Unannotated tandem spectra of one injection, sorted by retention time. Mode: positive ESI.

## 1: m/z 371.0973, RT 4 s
BEGIN PEAKS
• 355.067 → 40
• 299.058 → 6
• 285.007 → 100
• 268.976 → 7
• 266.996 → 5
• 91.057 → 14
END PEAKS

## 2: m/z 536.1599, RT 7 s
BEGIN PEAKS
• 415.033 → 35
• 359.026 → 16
• 344.973 → 25
• 341.015 → 8
• 299.059 → 100
• 281.049 → 67
• 239.093 → 5
• 223.062 → 8
• 221.083 → 11
• 167.054 → 14
• 149.044 → 43
END PEAKS

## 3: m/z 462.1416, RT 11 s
BEGIN PEAKS
• 445.121 → 100
• 444.172 → 29
• 427.193 → 4
• 420.833 → 11
• 376.961 → 4
• 345.305 → 4
END PEAKS

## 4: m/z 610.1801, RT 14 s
BEGIN PEAKS
• 418.993 → 6
• 415.034 → 7
• 400.982 → 9
• 355.067 → 100
• 344.973 → 6
• 299.059 → 22
• 285.007 → 37
• 281.049 → 12
• 239.093 → 15
• 221.082 → 25
• 184.072 → 5
• 167.054 → 5
• 149.044 → 12
• 91.057 → 4
END PEAKS

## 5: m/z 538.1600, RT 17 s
BEGIN PEAKS
• 522.914 → 11
• 521.914 → 19
• 417.032 → 48
• 416.031 → 9
• 415.032 → 9
• 397.255 → 6
• 361.023 → 14
• 360.026 → 4
• 359.024 → 6
• 346.971 → 29
• 345.974 → 7
• 344.974 → 8
• 343.013 → 9
• 341.017 → 5
• 301.057 → 89
• 300.060 → 32
• 299.060 → 76
• 283.046 → 64
• 282.049 → 17
• 281.049 → 54
• 239.093 → 5
• 223.062 → 9
• 221.083 → 10
• 184.072 → 100
• 167.054 → 19
• 151.040 → 15
• 150.042 → 7
• 149.044 → 58
END PEAKS

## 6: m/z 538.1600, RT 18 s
BEGIN PEAKS
• 521.170 → 100
• 520.510 → 25
• 519.473 → 7
• 505.127 → 39
• 283.018 → 10
• 282.020 → 6
• 281.046 → 9
END PEAKS

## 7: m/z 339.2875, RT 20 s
BEGIN PEAKS
• 322.176 → 85
• 321.153 → 100
• 320.243 → 5
• 311.138 → 9
• 304.350 → 23
• 303.194 → 27
• 298.087 → 6
• 297.314 → 8
• 295.126 → 14
• 293.098 → 9
• 283.155 → 9
• 282.217 → 6
• 281.147 → 6
• 280.096 → 5
• 279.148 → 23
• 278.304 → 5
• 277.105 → 11
• 268.200 → 12
• 267.092 → 8
• 265.202 → 16
• 253.060 → 6
• 251.100 → 6
• 249.109 → 6
• 241.246 → 8
• 163.185 → 5
• 135.084 → 8
• 97.047 → 6
• 81.090 → 5
END PEAKS

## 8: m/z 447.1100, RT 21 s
BEGIN PEAKS
• 438.035 → 6
• 431.059 → 100
• 430.123 → 12
• 429.129 → 27
• 428.113 → 5
• 403.131 → 5
• 343.005 → 5
END PEAKS

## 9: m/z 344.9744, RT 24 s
BEGIN PEAKS
• 328.921 → 7
• 328.142 → 11
• 327.134 → 100
• 326.125 → 14
• 317.071 → 7
• 309.114 → 6
• 301.215 → 6
• 299.183 → 6
• 245.037 → 4
• 233.049 → 6
• 231.075 → 5
• 213.042 → 12
• 199.066 → 7
• 185.017 → 4
END PEAKS

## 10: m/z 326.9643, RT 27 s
BEGIN PEAKS
• 318.220 → 5
• 310.110 → 11
• 309.143 → 100
• 308.170 → 74
• 299.159 → 4
• 291.138 → 8
• 283.082 → 11
• 281.178 → 7
• 280.242 → 10
• 269.216 → 6
• 267.148 → 7
• 265.215 → 5
• 253.112 → 5
• 252.122 → 6
• 251.030 → 64
• 239.120 → 5
• 227.155 → 5
• 221.084 → 6
• 215.124 → 4
• 177.122 → 9
• 174.977 → 5
• 133.045 → 13
END PEAKS

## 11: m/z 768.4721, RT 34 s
BEGIN PEAKS
• 768.467 → 45
• 761.196 → 6
• 760.093 → 65
• 759.185 → 13
• 756.948 → 8
• 752.874 → 11
• 751.536 → 100
• 750.395 → 99
• 748.431 → 11
• 746.033 → 7
• 740.407 → 10
• 738.164 → 16
• 733.454 → 17
• 732.419 → 10
• 729.630 → 5
• 728.644 → 5
• 725.458 → 5
• 724.434 → 18
• 723.474 → 6
• 715.627 → 12
• 709.585 → 9
• 708.429 → 6
• 706.681 → 10
• 670.483 → 6
• 627.516 → 18
• 583.430 → 5
• 495.398 → 11
• 467.407 → 10
END PEAKS

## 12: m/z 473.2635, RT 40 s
BEGIN PEAKS
• 443.087 → 52
• 443.046 → 52
• 429.265 → 49
• 413.071 → 100
• 354.425 → 48
• 348.107 → 49
• 271.139 → 42
• 185.154 → 50
• 180.897 → 44
• 142.936 → 72
• 112.931 → 51
• 109.102 → 42
END PEAKS

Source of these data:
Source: Homo sapiens
MS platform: LTQ Orbitrap Velos
Study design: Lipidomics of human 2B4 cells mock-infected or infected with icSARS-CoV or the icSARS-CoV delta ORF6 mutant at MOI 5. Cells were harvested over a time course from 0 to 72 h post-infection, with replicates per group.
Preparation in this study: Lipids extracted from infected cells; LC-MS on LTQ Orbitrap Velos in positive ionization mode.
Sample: strain: 2B4; treatment: icSARS-CoV delta ORF6 mutant infection; method: lipidomics, positive ionization, LTQ Orbitrap Velos; time: 12 h post-infection; dose: MOI 5; material: cells
Data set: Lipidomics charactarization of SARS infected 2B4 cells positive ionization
